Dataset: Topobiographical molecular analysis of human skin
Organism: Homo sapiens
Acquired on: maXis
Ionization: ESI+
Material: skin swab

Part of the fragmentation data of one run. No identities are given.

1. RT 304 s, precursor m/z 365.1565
163.0803  920; 239.1085  839; 243.0959  839; 285.2831  760; 287.1532  920; 306.1591  1000; 331.0597  839; 348.2610  839; 363.2064  640

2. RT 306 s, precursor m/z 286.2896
109.1035  78; 113.0613  85; 113.9870  71; 125.1339  78; 136.9311  71; 143.0039  85; 149.1325  75; 215.1755  64; 238.2539  441; 241.2153  136; 245.1719  64; 250.2511  102; 257.2461  88; 262.1320  64; 264.9496  68; 268.2626  1000; 269.2681  186; 269.3136  68; 270.2668  88; 271.2093  75; 280.1781  75; 284.1858  64

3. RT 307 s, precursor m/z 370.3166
95.0856  550; 107.0837  525; 114.0570  500; 135.1155  525; 209.1893  425; 221.1809  525; 227.1340  475; 254.2452  1000; 259.0445  525; 306.2702  500; 309.2069  525; 311.2293  775; 312.2167  625; 331.0847  525; 333.2987  550; 351.2803  650; 351.3118  475; 352.3017  600; 355.2639  550; 365.2142  475

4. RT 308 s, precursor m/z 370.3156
95.0876  300; 115.0844  250; 125.1362  250; 159.0778  438; 167.1395  262; 197.1858  288; 203.1408  262; 209.1120  275; 211.1525  275; 219.1719  250; 221.0420  262; 221.1543  262; 227.1983  475; 231.0581  350; 253.2503  288; 254.2478  338; 269.2158  262; 311.2208  1000; 311.2835  350; 355.2579  938; 356.2626  625; 367.2155  262

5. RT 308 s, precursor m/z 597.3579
175.1288  467; 195.0368  467; 203.1039  444; 211.0792  756; 241.1355  467; 258.1558  489; 281.1008  467; 341.2437  534; 380.9931  489; 384.6536  556; 387.2236  556; 395.1667  600; 397.1928  422; 404.1971  422; 423.1976  467; 428.2638  467; 476.2957  534; 499.1477  422; 515.1310  444; 533.3708  422; 594.3228  422; 595.3494  1000

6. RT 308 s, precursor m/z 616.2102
130.9422  111; 134.9630  106; 187.9854  93; 232.1321  106; 273.1182  97; 279.1774  97; 295.2273  102; 305.1822  119; 314.8717  137; 333.1972  106; 484.1347  146; 497.1447  310; 498.1490  1000; 498.3707  111; 498.9568  102; 499.1502  535; 557.1654  469; 558.1691  354; 559.1761  168; 613.2960  248; 614.1849  159; 614.3435  150

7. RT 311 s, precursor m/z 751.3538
91.0542  45; 133.0894  38; 137.0869  33; 147.1031  40; 177.0519  38; 190.0846  40; 190.1148  35; 296.0818  38; 303.1156  55; 304.1202  40; 336.2269  37; 337.1069  58; 339.1131  40; 343.1855  40; 437.1924  1000; 438.1953  301; 439.1993  100; 559.3510  35; 565.3292  37; 608.7621  35; 726.4434  35; 737.6536  45

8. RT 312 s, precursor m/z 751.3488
119.0858  44; 120.0891  44; 145.0630  51; 181.0985  39; 192.1129  46; 199.1311  38; 228.1268  38; 239.8127  38; 257.1344  46; 274.2198  43; 303.1186  51; 337.2389  56; 338.2458  72; 358.2301  41; 415.2134  72; 416.2307  55; 437.1932  1000; 438.1983  176; 439.1963  107; 444.3760  39; 516.1420  44; 642.8628  41

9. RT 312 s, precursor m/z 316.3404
105.0341  185; 125.0961  160; 137.1358  176; 149.0610  1000; 150.0621  202; 163.1461  193; 177.1286  160; 252.2798  168; 275.1227  193; 290.1523  227; 300.2941  134; 314.3199  134

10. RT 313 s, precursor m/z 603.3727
97.1020  85; 125.0959  133; 153.0908  76; 171.1038  51; 189.1095  66; 227.1282  515; 228.1302  74; 245.1389  68; 365.1319  49; 379.2088  60; 397.2227  387; 398.2242  107; 415.2319  1000; 416.2329  236; 549.3082  68; 550.3051  55; 567.3149  317; 568.3165  79; 569.3083  74; 585.3269  301; 586.3292  157; 587.3322  74

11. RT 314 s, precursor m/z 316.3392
105.0288  265; 106.0821  139; 149.0595  1000; 155.0221  152; 163.0750  126; 213.1550  106; 223.0204  106; 223.1663  146; 224.1297  126; 229.0858  179; 246.8714  146; 247.1401  126; 279.2295  219; 280.2308  133; 302.0573  172; 314.3295  192

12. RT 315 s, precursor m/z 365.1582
95.0508  833; 99.0540  792; 163.0853  917; 177.1288  1000; 225.0385  792; 237.2153  833; 252.9942  917; 289.1815  833; 294.0943  833; 308.3057  792; 309.0812  833; 341.2034  875; 344.3195  875; 347.2300  583; 350.2156  792; 363.1548  583; 363.2132  708

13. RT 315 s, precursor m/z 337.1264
205.1161  112; 254.8761  149; 307.6672  164; 317.2086  149; 335.2203  1000

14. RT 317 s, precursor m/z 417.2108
91.0504  60; 104.0625  89; 105.0729  55; 107.0823  65; 110.0703  109; 117.0683  55; 119.0858  1000; 120.0902  182; 123.1160  55; 125.0939  65; 129.0539  55; 133.0871  55; 135.0819  96; 148.0668  96; 156.0834  60; 219.0600  57; 250.1528  52; 278.1119  70; 376.1267  65; 382.2707  57; 415.2140  57; 415.2686  55

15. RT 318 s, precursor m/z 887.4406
100.0737  488; 117.0555  512; 120.0820  1000; 133.0849  708; 136.0750  537; 165.0334  683; 167.0820  512; 195.0757  561; 200.1792  683; 232.1292  512; 239.1053  561; 246.1442  512; 307.1339  561; 363.1693  537; 430.2823  537; 456.1974  537; 504.3986  585; 545.3342  659; 591.3136  537; 787.3425  610; 873.3398  512; 884.4277  683

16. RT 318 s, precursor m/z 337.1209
104.9976  278; 161.0907  375; 178.1012  347; 219.1661  292; 220.9800  264; 236.0104  264; 237.1082  320; 267.1581  264; 297.1435  306; 301.2150  278; 316.2704  306; 332.2145  320; 335.1840  222; 335.2174  1000

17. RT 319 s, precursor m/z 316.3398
105.0347  493; 106.0829  253; 133.9740  280; 149.0609  1000; 150.0646  253; 162.1751  320; 219.1002  213; 244.1364  293; 255.9246  280; 260.2139  253; 275.2581  253; 278.2845  267; 296.2222  253; 297.1228  267; 297.2885  227; 313.3284  267; 314.3235  547

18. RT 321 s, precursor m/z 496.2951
98.9827  115; 99.0440  46; 109.1011  53; 121.1014  53; 125.0961  48; 126.0652  44; 156.0486  44; 172.1056  51; 184.0732  72; 191.1084  44; 209.1521  55; 251.1474  46; 260.0556  102; 303.8359  60; 311.2062  44; 311.2566  1000; 312.2576  189; 313.2647  51; 398.1163  48; 441.1339  48; 492.7055  58; 494.3109  62

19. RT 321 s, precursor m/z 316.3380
97.0635  240; 105.0342  292; 128.0733  219; 139.0750  208; 141.1153  208; 149.0574  1000; 161.8434  208; 165.0562  240; 216.1594  229; 246.9494  219; 253.2249  260; 280.1980  219; 296.2902  177; 297.1320  208; 299.2599  177; 301.2206  240; 314.3120  240

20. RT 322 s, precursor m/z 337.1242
91.0541  164; 130.9330  207; 144.9577  164; 151.0696  164; 195.1006  181; 223.1277  250; 273.1936  181; 295.2066  164; 322.3036  138; 335.2188  1000

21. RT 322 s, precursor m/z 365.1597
166.0821  958; 176.1483  917; 221.9976  833; 237.1018  833; 243.0967  750; 258.1907  1000; 284.1756  875; 284.8732  833; 317.2091  750; 328.9572  792; 363.2107  583; 363.3282  833

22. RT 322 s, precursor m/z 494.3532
98.9829  72; 104.1082  74; 124.9993  109; 184.0729  1000; 184.0993  51; 185.0779  56; 233.1539  45; 237.2274  43; 241.2002  45; 255.0917  47; 267.0214  45; 280.6940  49; 286.2237  53; 300.1736  43; 311.2562  265; 325.0923  47; 334.1047  49; 337.1058  58; 382.3056  56; 409.8483  45; 413.1312  45; 492.7451  49

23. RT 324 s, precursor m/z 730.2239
105.0332  160; 106.0376  97; 149.0594  435; 150.0621  97; 161.9927  93; 167.1779  93; 197.0090  101; 215.0209  97; 224.1013  97; 238.0794  93; 239.1390  131; 247.1338  97; 327.0561  93; 345.0627  118; 399.0872  101; 413.2703  143; 416.0654  561; 417.0656  190; 431.9084  101; 434.0771  1000; 438.0660  93; 677.4246  97

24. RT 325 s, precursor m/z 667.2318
125.0916  56; 149.0570  89; 161.0931  56; 170.0720  59; 213.0633  51; 216.1097  59; 243.0378  59; 293.1605  54; 298.1001  54; 334.3083  54; 335.1923  56; 351.3359  91; 353.0788  1000; 354.0826  346; 355.0771  156; 356.0784  89; 497.2481  62; 509.2050  56; 526.1632  54; 605.3233  54; 651.3358  54; 665.2815  86

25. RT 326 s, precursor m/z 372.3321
91.0693  160; 92.0548  160; 105.0339  195; 119.0145  160; 127.1076  146; 144.0972  146; 149.0594  1000; 187.0814  139; 189.1100  264; 201.1619  139; 211.2061  167; 217.0606  153; 226.9602  167; 227.1369  167; 255.2380  132; 270.2834  146; 285.8807  132; 293.2457  132; 313.2405  632; 359.0246  132

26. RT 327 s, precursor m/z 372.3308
99.0520  231; 105.0321  209; 112.0741  406; 144.1045  264; 147.1105  242; 149.0596  1000; 155.1064  319; 171.1056  231; 173.1166  253; 175.1077  450; 227.1294  231; 255.2371  220; 265.2119  220; 267.1516  242; 268.2609  352; 305.1510  242; 307.8416  231; 313.2053  253; 313.2345  483; 314.2423  286; 353.1610  231; 370.3539  231

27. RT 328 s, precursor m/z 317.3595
90.9423  36; 105.0337  182; 107.0926  41; 119.0862  50; 125.0939  36; 137.1313  43; 141.1272  38; 149.0046  47; 149.0591  1000; 149.1284  38; 150.0616  172; 151.1105  72; 151.1479  41; 155.1435  45; 175.1446  77; 179.1401  43; 193.1644  77; 246.2225  47; 263.2339  55; 280.1083  50; 281.2400  52; 299.2603  66

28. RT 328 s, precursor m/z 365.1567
117.0576  885; 192.1075  769; 318.1165  615; 321.2290  769; 323.1591  1000; 324.0001  923; 346.2346  962; 363.2522  692

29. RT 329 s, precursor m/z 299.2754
99.0797  106; 107.0837  122; 109.0968  146; 116.9737  130; 121.9914  106; 123.1139  94; 125.0917  102; 131.1083  122; 213.0896  94; 240.2664  171; 251.0971  110; 251.2106  126; 254.2827  138; 257.2440  557; 259.2558  106; 265.1794  94; 266.2832  325; 275.2644  110; 281.2515  134; 282.2926  106; 283.2903  154; 284.2957  1000

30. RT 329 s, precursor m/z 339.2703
105.0729  33; 141.1248  32; 141.9574  32; 145.9648  29; 159.9697  29; 211.0975  36; 212.0779  35; 226.0865  33; 253.1033  21; 265.1891  32; 285.2392  29; 319.2206  24; 323.3035  30; 336.8532  29; 337.1042  1000

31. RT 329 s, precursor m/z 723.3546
91.0567  44; 125.1006  42; 174.1015  48; 214.1299  48; 225.1651  99; 237.1571  42; 255.1395  51; 269.1081  51; 302.1714  44; 335.2204  70; 336.2708  42; 336.7084  42; 337.1050  1000; 337.2354  70; 338.1079  297; 345.2077  55; 405.2308  72; 409.1974  160; 410.2016  61; 484.3040  44; 611.1930  48; 645.3150  82

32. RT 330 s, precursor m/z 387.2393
100.9466  62; 107.0480  65; 109.0990  70; 113.0740  62; 125.0939  65; 128.0576  65; 145.0629  98; 147.0803  70; 159.0750  298; 173.1003  155; 174.1029  79; 191.1064  1000; 192.1092  81; 213.1302  67; 228.2380  73; 237.1464  427; 325.2365  70; 351.2641  118; 369.2775  214; 370.2707  152; 384.3088  146; 385.3113  90

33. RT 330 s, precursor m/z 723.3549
153.0801  91; 185.0069  79; 226.0506  83; 233.0812  102; 241.1478  87; 263.1533  102; 271.1732  79; 285.1839  94; 322.1667  79; 323.2453  91; 337.1053  1000; 338.1089  272; 339.1241  79; 339.2494  79; 365.2294  83; 383.2160  87; 408.2923  83; 530.5690  87; 533.7427  98; 645.3135  102; 669.4047  91; 720.4495  83

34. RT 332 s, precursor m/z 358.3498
95.0469  80; 105.0345  259; 106.0350  130; 131.9771  80; 135.0762  50; 139.1103  63; 148.0586  70; 155.1088  66; 163.0749  1000; 164.0744  103; 202.1163  63; 209.1494  63; 277.2143  80; 285.2829  66; 312.0874  83; 322.3077  63; 356.2441  100; 356.2838  63

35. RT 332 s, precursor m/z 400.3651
107.0920  84; 109.0970  102; 113.0740  93; 122.1057  102; 137.0102  84; 159.0751  562; 163.1488  102; 176.1036  93; 177.1024  88; 199.0675  93; 212.9239  75; 234.2179  97; 252.9387  93; 281.2484  1000; 282.2493  217; 283.2516  150; 335.2704  71; 337.2816  88; 357.1739  111; 381.2694  142; 382.2777  146; 385.1920  119

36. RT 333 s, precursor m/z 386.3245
113.0703  120; 114.0557  45; 115.0865  115; 131.0788  59; 136.9218  47; 151.1138  43; 154.9257  47; 159.0766  1000; 160.0763  108; 211.2055  172; 212.2134  125; 228.2351  65; 305.1051  61; 307.2776  57; 325.2852  122; 341.1316  152; 342.1368  81; 369.2744  769; 370.2086  54; 370.2781  360; 378.7032  47; 386.3234  73

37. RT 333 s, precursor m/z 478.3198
107.0838  60; 109.0742  73; 129.0721  63; 133.0987  60; 142.0285  79; 167.1061  76; 171.1109  73; 195.1341  63; 214.1241  70; 237.1572  73; 243.1558  83; 245.2280  63; 283.8810  60; 306.2790  54; 337.2725  1000; 338.2744  562; 339.2756  76; 395.3012  67; 460.3215  83; 461.2817  67; 476.3436  73

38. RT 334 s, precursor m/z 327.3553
122.1079  150; 145.1326  156; 157.8795  163; 190.0355  136; 193.1233  150; 196.1045  143; 197.1165  136; 210.1541  218; 223.2021  143; 235.2078  150; 268.2794  245; 277.2195  163; 285.2782  483; 286.2858  292; 287.2778  156; 291.1916  224; 295.1898  136; 295.2282  272; 296.9584  156; 309.2455  136; 310.3089  1000; 311.3127  265

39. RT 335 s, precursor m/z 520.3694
98.9848  60; 104.1102  36; 112.0826  41; 123.1161  27; 124.9981  119; 133.1033  32; 141.0894  31; 143.1253  31; 157.1210  27; 163.0709  55; 163.1463  27; 184.0348  36; 184.0729  1000; 185.0759  101; 221.1219  33; 246.2285  28; 291.1559  31; 337.2747  502; 338.2755  146; 350.2662  37; 499.0991  28; 518.3264  41

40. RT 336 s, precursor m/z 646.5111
116.0596  362; 125.1007  569; 131.0811  397; 133.0865  500; 147.1226  362; 175.0946  397; 189.1075  379; 235.1712  362; 259.2273  724; 266.2393  362; 287.1700  448; 289.8479  362; 315.1365  379; 337.1065  948; 409.3315  379; 443.2670  552; 553.3350  397; 571.3396  448; 593.3120  379; 614.3574  414; 629.4521  1000; 630.4549  483

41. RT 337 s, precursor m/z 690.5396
97.0714  667; 130.0837  452; 131.0811  476; 133.0844  786; 155.1089  572; 163.0752  500; 163.1209  619; 175.0946  476; 189.0966  595; 190.1204  547; 215.2034  762; 221.1396  500; 223.1012  476; 265.1641  1000; 311.2100  572; 577.3335  547; 586.8597  547; 638.4100  524; 647.2347  524; 649.2634  476; 673.4726  762; 674.4803  667

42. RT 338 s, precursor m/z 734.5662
117.0899  256; 133.0857  449; 177.1181  269; 209.2183  320; 215.1981  269; 221.1424  269; 265.1599  385; 309.1858  269; 310.1865  359; 318.6755  295; 344.6935  346; 353.2190  333; 363.1615  410; 373.2454  346; 397.2441  397; 411.1334  269; 442.2538  269; 485.3151  320; 514.1115  282; 704.3702  269; 717.5001  1000; 718.5043  423

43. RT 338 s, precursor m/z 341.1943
102.0663  77; 105.0334  196; 105.0694  119; 107.0899  56; 130.0746  58; 132.0479  61; 133.0634  269; 135.0808  92; 145.0657  87; 145.0966  58; 147.0788  97; 163.0751  324; 163.1106  58; 170.0409  63; 173.0959  169; 173.1243  61; 191.1063  1000; 192.1094  211; 323.1682  167; 325.1409  317; 326.1432  90; 331.3126  58

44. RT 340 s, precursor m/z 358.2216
95.0508  41; 103.0388  39; 105.0336  61; 107.0488  52; 135.0780  129; 137.1359  33; 161.0963  198; 163.0756  342; 180.0940  38; 181.0424  36; 191.1062  1000; 192.1094  188; 193.1119  33; 222.1044  56; 233.2239  38; 264.9885  47; 281.1504  60; 282.1672  42; 296.2975  36; 310.1376  34; 311.1617  56; 339.2502  61

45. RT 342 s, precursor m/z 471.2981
95.0856  70; 96.0925  77; 98.9847  70; 123.0807  67; 146.1161  70; 216.0542  74; 220.0527  67; 247.0607  77; 261.0418  92; 261.2442  109; 290.9758  70; 299.2580  1000; 300.2591  222; 301.2650  60; 341.1113  70; 381.9093  77; 387.2077  77; 432.0861  67; 433.3008  63; 453.7247  88; 465.2996  74; 468.3753  148

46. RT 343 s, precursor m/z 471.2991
99.0401  41; 169.0908  43; 182.9735  39; 183.1753  52; 205.9756  43; 216.9406  45; 221.1306  43; 261.1254  72; 262.8986  49; 299.2568  1000; 300.2596  229; 301.2623  49; 314.1347  45; 321.1754  41; 352.2087  39; 388.2060  47; 401.9616  49; 406.0337  41; 435.2434  47; 462.8327  41; 468.3719  179; 469.3640  64

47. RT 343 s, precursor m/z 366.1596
122.9507  543; 236.1263  800; 243.1135  714; 265.1502  1000; 285.2760  571; 303.1468  543; 304.8974  543; 319.9225  571; 322.2381  543; 327.8116  600

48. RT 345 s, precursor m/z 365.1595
180.8659  594; 218.9954  843; 233.0812  656; 237.1173  781; 262.2125  656; 354.1817  875; 363.2032  469; 363.2488  1000

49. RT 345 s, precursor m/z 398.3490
113.0782  89; 119.0840  74; 129.0667  97; 133.0872  78; 157.0861  78; 159.0777  298; 173.0915  89; 190.8942  81; 191.1058  159; 213.0955  85; 244.1675  97; 251.1611  147; 289.0529  78; 296.1572  78; 296.2947  1000; 297.2997  132; 321.1079  89; 332.1819  85; 339.2535  314; 378.2777  81; 383.2867  136; 384.2943  140

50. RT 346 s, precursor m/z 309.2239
123.0421  72; 124.0443  61; 127.9947  99; 155.1064  87; 193.1221  1000; 194.1230  235; 249.0787  83; 267.1564  49; 291.1948  167; 293.2102  57; 307.1757  72

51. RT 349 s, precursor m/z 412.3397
113.0694  195; 116.0874  42; 132.0982  44; 135.1171  78; 137.1313  46; 141.1272  50; 147.1177  54; 159.0769  555; 159.1009  42; 160.0798  50; 176.1036  48; 237.2217  48; 292.1676  44; 296.2667  62; 347.1638  46; 349.2798  48; 351.2950  56; 374.1246  44; 395.2906  1000; 395.3389  74; 396.2920  423; 397.2951  101

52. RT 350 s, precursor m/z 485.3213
99.0599  93; 107.9681  69; 211.1986  66; 227.2059  76; 229.2152  69; 266.1060  66; 291.2635  66; 296.1205  131; 299.2572  52; 309.1929  80; 312.2553  66; 313.2385  1000; 314.2394  484; 320.1857  69; 331.1534  66; 385.1020  83; 406.2380  80; 418.7146  80; 419.0035  73; 426.1720  66; 447.5293  86; 483.3594  66

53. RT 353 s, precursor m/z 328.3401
95.0856  37; 103.0489  36; 109.0990  37; 125.1384  36; 149.0576  64; 179.0097  43; 207.1129  39; 224.1773  39; 233.1571  34; 233.8832  39; 237.2183  36; 267.2652  55; 268.2738  43; 280.2939  77; 285.2753  191; 286.2803  86; 292.3004  70; 293.2084  36; 310.2480  36; 310.3100  1000; 311.3143  234; 326.7040  36

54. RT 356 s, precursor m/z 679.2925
105.0036  42; 109.1011  42; 125.0538  46; 173.0944  52; 251.0466  38; 251.1065  38; 314.2439  40; 325.1102  40; 337.1062  1000; 338.1069  324; 339.1100  69; 341.2430  65; 355.1287  48; 365.1350  568; 365.2939  42; 366.1414  115; 413.2484  48; 468.2978  38; 578.8578  40; 652.5524  44; 665.3700  40; 677.3314  48

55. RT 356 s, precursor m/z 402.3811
101.0666  28; 102.0664  42; 120.1037  21; 124.0798  23; 127.1122  21; 130.0544  28; 133.0875  21; 144.0782  50; 146.0970  24; 163.0735  35; 168.1151  21; 178.1091  21; 208.1328  21; 231.1412  24; 283.2635  1000; 284.2678  137; 285.2683  28; 289.0360  21; 365.1383  25; 374.7131  21; 377.1957  21; 400.3410  34

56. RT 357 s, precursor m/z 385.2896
95.0856  54; 117.0921  62; 138.0895  624; 139.0931  99; 144.0782  76; 147.0790  71; 163.0726  54; 177.1103  113; 185.1860  65; 188.1136  65; 191.0893  68; 196.0949  1000; 197.0980  54; 198.1030  68; 199.1285  68; 205.1434  65; 210.1166  79; 293.1880  65; 307.2383  68; 341.1079  68; 380.7603  59; 381.3036  65

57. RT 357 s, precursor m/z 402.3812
133.0643  75; 133.0822  61; 145.1182  64; 164.0693  71; 189.1676  78; 199.1117  64; 210.9792  64; 240.2410  64; 249.1132  71; 283.1743  64; 283.2632  1000; 284.2670  264; 317.1726  64; 341.2715  203; 365.1379  61; 383.3212  81; 400.3414  573

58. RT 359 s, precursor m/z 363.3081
116.9694  356; 119.0862  322; 163.0740  1000; 164.0793  881; 204.1252  322; 215.0210  339; 220.1354  390; 231.1475  424; 237.2336  373; 321.1149  322; 323.2310  356; 345.2660  373

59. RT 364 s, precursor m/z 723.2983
105.0667  41; 106.0718  41; 149.0967  41; 171.0976  41; 203.1434  48; 277.1743  60; 295.1620  41; 300.1597  41; 365.1327  65; 366.1415  56; 379.1546  39; 381.1118  1000; 382.1151  315; 383.1083  257; 424.1015  48; 493.9417  43; 579.7620  48; 635.9400  41; 641.1398  48; 678.3533  43; 705.4327  52; 721.4093  65

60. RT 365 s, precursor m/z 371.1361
105.0337  434; 106.0431  99; 135.1177  107; 163.0740  1000; 164.0808  169; 166.9903  87; 181.0182  78; 191.0024  95; 199.0273  83; 202.9763  78; 205.0180  87; 221.0122  99; 239.0129  83; 253.0256  95; 261.0161  91; 262.9984  124; 265.0174  95; 293.0264  74; 311.0974  83; 368.2682  87; 369.1150  83; 369.2143  87

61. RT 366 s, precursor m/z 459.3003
105.0327  70; 107.0490  58; 108.0549  30; 135.0802  143; 136.0842  33; 161.0971  47; 163.0755  85; 173.0968  127; 175.1280  39; 191.1071  1000; 192.1087  145; 209.1105  33; 235.1380  34; 253.1484  51; 254.1430  31; 270.0166  30; 309.2037  156; 310.2107  54; 315.9944  47; 323.1628  115; 414.0750  70; 415.0775  38

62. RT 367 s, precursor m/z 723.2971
105.0342  36; 123.1138  36; 124.0797  43; 169.1244  38; 177.1154  40; 204.0087  38; 207.0470  45; 240.0992  42; 255.2251  45; 275.1985  38; 289.9559  40; 365.1386  90; 366.1439  54; 369.0909  40; 381.1096  1000; 382.1140  349; 383.1070  159; 384.1172  51; 384.2713  52; 385.1877  38; 501.0370  38; 551.2180  38

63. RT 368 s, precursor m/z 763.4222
106.0380  22; 133.0894  27; 146.9814  37; 221.0549  65; 237.0529  38; 321.1442  57; 360.2273  28; 365.1356  224; 366.1358  71; 395.2099  23; 399.1020  29; 421.2317  1000; 422.2355  303; 423.2385  49; 435.0882  47; 436.0945  24; 437.0832  37; 538.0735  26; 579.3746  26; 592.6433  26; 760.2369  32; 761.2133  63
